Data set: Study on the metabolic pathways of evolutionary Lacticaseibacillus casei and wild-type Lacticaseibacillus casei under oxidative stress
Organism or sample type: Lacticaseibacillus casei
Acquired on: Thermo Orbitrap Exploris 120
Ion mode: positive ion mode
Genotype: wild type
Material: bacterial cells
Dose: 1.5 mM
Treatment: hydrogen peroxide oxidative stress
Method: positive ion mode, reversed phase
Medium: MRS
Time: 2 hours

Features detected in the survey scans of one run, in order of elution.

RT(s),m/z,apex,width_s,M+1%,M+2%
346,402.3215,5.2e6,3,25,5
346,518.4053,2.8e6,3,33,-
346,490.3740,8.8e6,3,32,5
346,561.3400,2.2e6,2,33,-
346,511.3716,2.5e6,7,63,-
346,517.3135,2.3e6,2,31,-
347,277.2162,2.3e6,5,-,-
347,235.1693,7.4e6,2,16,-
348,249.1849,3.5e6,2,18,-
348,295.2268,3.5e6,9,20,-
350,312.2534,3.0e6,3,20,-
352,568.4575,4.2e6,2,38,8
352,528.4109,2.5e6,2,24,-
353,110.0200,4.4e6,42,-,-
353,484.3846,2.5e6,2,28,-
353,440.3583,2.6e6,2,27,-
354,916.6573,3.2e6,5,58,-
354,396.3321,2.5e6,2,19,-
355,284.2948,4.5e6,5,21,-
355,873.6343,2.4e6,6,26,-
356,872.6310,5.1e6,6,-,-
356,877.5870,2.0e6,5,-,-
357,297.2425,5.4e6,3,23,-
357,279.2319,5.9e6,3,20,-
359,828.6049,6.2e6,5,-,-
360,829.6083,2.9e6,5,30,-
360,833.5607,2.8e6,6,48,-
360,608.4738,2.0e6,4,34,-
361,209.0695,4.7e6,3,21,-
361,229.5828,2.3e6,2,31,-
362,784.5788,6.8e6,5,47,-
362,789.5345,3.3e6,5,46,15
364,525.3763,2.1e6,4,34,-
364,520.4210,2.0e6,4,-,-
364,745.5082,2.9e6,5,41,14
364,481.3501,2.0e6,4,34,-
364,740.5539,6.2e6,5,40,11
366,272.2584,4.5e6,4,20,-
366,615.4195,2.1e6,4,77,-
366,473.3990,3.1e6,20,28,-
366,593.4060,2.4e6,4,62,-
367,701.4815,2.3e6,5,-,-
367,228.2322,2.0e6,2,-,-
368,697.5293,2.1e6,5,-,-
368,696.5260,5.3e6,5,-,-
368,226.1589,5.2e6,2,19,-
369,265.2525,1.3e7,2,19,-
369,324.2897,2.9e6,2,23,-
369,247.2419,2.3e6,2,20,-
370,652.4996,3.5e6,5,38,-
372,608.4736,2.1e6,5,41,-
373,338.3417,1.0e7,7,25,-
374,916.0663,2.5e6,12,-,-
375,299.2580,5.3e6,2,20,-
375,894.5553,3.4e6,12,-,-
375,916.5682,2.3e6,11,66,-
376,895.0574,2.0e6,11,-,-
376,936.1041,2.5e6,11,66,-
377,891.5758,5.4e6,12,100,-
377,869.5630,7.2e6,12,92,-
377,913.5892,4.4e6,11,80,-
377,847.5497,9.0e6,11,88,-
377,850.0271,5.7e6,12,93,-
377,872.0401,4.5e6,12,63,-
377,894.0532,3.6e6,11,-,-
378,806.0009,7.5e6,12,92,-
378,826.5409,5.0e6,12,14,-
378,872.5423,4.9e6,12,21,-
378,502.3163,5.5e6,3,35,-
378,485.2894,5.4e6,2,29,-
378,530.3476,5.0e6,2,39,-
379,825.5369,9.7e6,12,93,-
379,817.5274,2.2e6,10,-,-
379,849.0566,2.0e6,10,-,-
379,781.5103,1.2e7,11,42,-
379,803.5236,1.1e7,12,85,-
379,828.0141,6.8e6,12,88,-
379,807.0049,3.6e6,12,-,-
379,851.0310,3.4e6,11,-,-
379,805.0308,2.4e6,10,-,-
379,935.6017,2.4e6,12,-,-
379,827.0438,2.2e6,11,-,-
379,773.5002,2.1e6,11,55,-
380,783.9880,7.9e6,13,78,-
380,795.0109,2.5e6,10,83,-
380,742.4748,2.1e6,11,87,-
380,299.2580,6.9e6,3,18,-
380,281.2475,3.2e6,3,24,-
380,654.6037,2.3e6,35,-,-
380,764.4849,2.2e6,10,-,-
381,759.4975,1.1e7,12,82,-
381,782.0124,9.2e6,12,25,-
381,804.5276,5.2e6,11,-,-
381,750.9848,2.1e6,11,-,-
382,284.2947,6.6e6,4,21,-
382,761.9751,7.8e6,11,78,-
382,784.9919,4.2e6,11,-,-
382,737.9863,7.3e6,13,-,-
383,715.9731,5.9e6,12,-,-
383,671.4453,3.8e6,11,-,-
